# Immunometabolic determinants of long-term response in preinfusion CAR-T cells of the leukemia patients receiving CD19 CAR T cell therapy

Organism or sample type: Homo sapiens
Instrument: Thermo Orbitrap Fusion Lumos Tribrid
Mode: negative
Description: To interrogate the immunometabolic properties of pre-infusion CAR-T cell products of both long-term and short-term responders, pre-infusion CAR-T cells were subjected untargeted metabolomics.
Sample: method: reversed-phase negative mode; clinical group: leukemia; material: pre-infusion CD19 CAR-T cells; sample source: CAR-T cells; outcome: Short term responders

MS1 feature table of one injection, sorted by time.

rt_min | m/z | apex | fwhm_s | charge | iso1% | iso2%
0.11 | 398.7602 | 8.1e4 | 10 | - | - | -
0.11 | 264.8742 | 7.9e4 | 10 | - | - | -
0.11 | 537.7175 | 7.2e4 | 8 | - | - | -
0.11 | 100.9535 | 6.3e4 | 14 | - | - | -
0.11 | 153.0284 | 6.3e4 | 12 | - | - | -
0.11 | 185.9337 | 6.2e4 | 9 | - | - | -
0.11 | 316.8704 | 5.5e4 | 14 | - | - | -
0.11 | 311.9752 | 5.4e4 | 11 | - | - | -
0.11 | 406.8108 | 5.4e4 | 9 | - | - | -
0.11 | 660.7106 | 5.3e4 | 10 | - | - | -
0.12 | 622.7074 | 3.6e5 | 10 | 1 | 20 | 30
0.12 | 472.7609 | 1.8e5 | 9 | - | - | -
0.12 | 474.7813 | 1.2e5 | 9 | 1 | 46 | -
0.12 | 106.9438 | 9.4e4 | 43 | - | - | -
0.12 | 191.9288 | 8.8e4 | 17 | - | - | -
0.12 | 618.7650 | 6.4e4 | 13 | - | - | -
0.12 | 488.7854 | 6.2e4 | 11 | - | - | -
0.12 | 565.7311 | 6.1e4 | 8 | - | - | -
0.12 | 154.0149 | 6.0e4 | 23 | - | - | -
0.12 | 178.2914 | 5.4e4 | 9 | - | - | -
0.13 | 320.8868 | 1.0e5 | 27 | - | - | -
0.14 | 808.3128 | 1.1e5 | 8 | - | - | -
0.14 | 474.7597 | 8.3e4 | 12 | - | - | -
0.14 | 128.0103 | 7.6e4 | 48 | - | - | -
0.15 | 449.7926 | 1.2e5 | 10 | - | - | -
0.15 | 466.8162 | 9.9e4 | 13 | - | - | -
0.15 | 202.0457 | 8.1e4 | 7 | - | - | -
0.15 | 201.3520 | 7.3e4 | 12 | - | - | -
0.15 | 202.8095 | 6.7e4 | 13 | - | - | -
0.15 | 408.8231 | 5.6e4 | 14 | - | - | -
0.16 | 136.9100 | 3.1e5 | 21 | - | - | -
0.16 | 202.0993 | 1.9e5 | 12 | - | - | -
0.16 | 477.7786 | 7.9e4 | 10 | - | - | -
0.16 | 417.8549 | 7.0e4 | 18 | - | - | -
0.16 | 342.8538 | 6.6e4 | 26 | - | - | -
0.17 | 127.0151 | 2.1e5 | 52 | - | - | -
0.17 | 121.0297 | 1.3e5 | 50 | - | - | -
0.17 | 129.0559 | 6.8e4 | 49 | - | - | -
0.17 | 149.0246 | 6.7e4 | 37 | - | - | -
0.18 | 138.0198 | 8.4e4 | 48 | - | - | -
0.18 | 137.0246 | 7.7e4 | 48 | - | - | -
0.19 | 146.9237 | 2.2e5 | 44 | - | - | -
0.19 | 112.0154 | 6.3e4 | 48 | - | - | -
0.20 | 126.9052 | 3.5e5 | 24 | - | - | -
0.20 | 258.9160 | 1.9e5 | 26 | - | - | -
0.20 | 111.0201 | 1.6e5 | 50 | - | - | -
0.20 | 197.8910 | 1.4e5 | 22 | - | - | -
0.20 | 113.0245 | 8.9e4 | 48 | - | - | -
0.20 | 472.8340 | 8.0e4 | 20 | - | - | -
0.20 | 152.0356 | 6.7e4 | 40 | - | - | -
0.20 | 166.0511 | 6.3e4 | 31 | - | - | -
0.22 | 597.7225 | 7.9e4 | 17 | - | - | -
0.24 | 599.7176 | 2.6e5 | 20 | 1 | 20 | 38
0.24 | 494.7901 | 1.0e5 | 26 | - | - | -
0.24 | 159.8871 | 1.0e5 | 22 | - | - | -
0.24 | 667.7054 | 7.3e4 | 18 | 1 | 29 | -
0.24 | 566.7206 | 7.3e4 | 20 | - | - | -
0.25 | 451.7917 | 1.2e5 | 26 | - | - | -
0.26 | 202.0464 | 8.4e4 | 6 | - | - | -
0.27 | 162.0423 | 6.5e4 | 46 | - | - | -
0.28 | 521.7741 | 2.3e5 | 24 | - | - | -
0.28 | 136.8631 | 2.0e5 | 21 | - | - | -
0.28 | 194.9248 | 1.0e5 | 46 | - | - | -
0.28 | 121.0446 | 8.7e4 | 45 | - | - | -
0.28 | 481.8180 | 7.8e4 | 20 | - | - | -
0.28 | 161.8849 | 6.2e4 | 23 | - | - | -
0.28 | 443.7579 | 5.9e4 | 17 | - | - | -
0.28 | 170.8712 | 7.4e4 | 22 | - | - | -
0.28 | 126.8812 | 7.1e4 | 21 | - | - | -
0.28 | 452.7904 | 5.5e4 | 26 | - | - | -
0.28 | 519.7789 | 5.1e4 | 22 | 1 | 48 | -
0.29 | 117.9288 | 2.8e5 | 7 | - | - | -
0.29 | 362.7842 | 5.5e4 | 19 | - | - | -
0.32 | 137.0358 | 9.4e4 | 48 | - | - | -
0.33 | 263.8662 | 1.1e5 | 33 | - | - | -
0.33 | 420.7896 | 8.0e4 | 26 | - | - | -
0.34 | 305.8611 | 2.0e5 | 41 | - | - | -
0.34 | 297.8275 | 1.3e5 | 31 | - | - | -
0.34 | 466.7946 | 1.2e5 | 23 | - | - | -
0.34 | 131.0351 | 1.1e5 | 46 | - | - | -
0.34 | 129.0195 | 1.1e5 | 49 | - | - | -
0.34 | 656.7155 | 7.8e4 | 30 | - | - | -
0.35 | 151.0710 | 2.3e5 | 51 | - | - | -
0.35 | 145.0509 | 9.9e4 | 48 | - | - | -
0.35 | 116.0354 | 6.7e4 | 46 | - | - | -
0.36 | 202.0580 | 3.1e5 | 3 | - | - | -
0.36 | 375.8437 | 2.0e5 | 31 | - | - | -
0.36 | 570.7147 | 7.0e4 | 29 | - | - | -
0.36 | 611.7175 | 6.7e4 | 35 | - | - | -
0.37 | 123.0089 | 6.4e4 | 47 | - | - | -
0.37 | 159.0665 | 6.1e4 | 45 | - | - | -
0.37 | 246.8639 | 5.6e4 | 33 | - | - | -
0.39 | 201.6862 | 9.7e4 | 20 | - | - | -
0.39 | 184.8900 | 6.0e4 | 41 | - | - | -
0.40 | 455.7873 | 1.8e5 | 32 | - | - | -
0.40 | 290.8539 | 1.5e5 | 32 | - | - | -
0.40 | 523.7745 | 6.7e4 | 30 | - | - | -
0.40 | 457.7837 | 6.2e4 | 31 | - | - | -
0.42 | 498.7844 | 4.2e5 | 31 | - | - | -
0.43 | 159.8941 | 1.1e5 | 42 | - | - | -
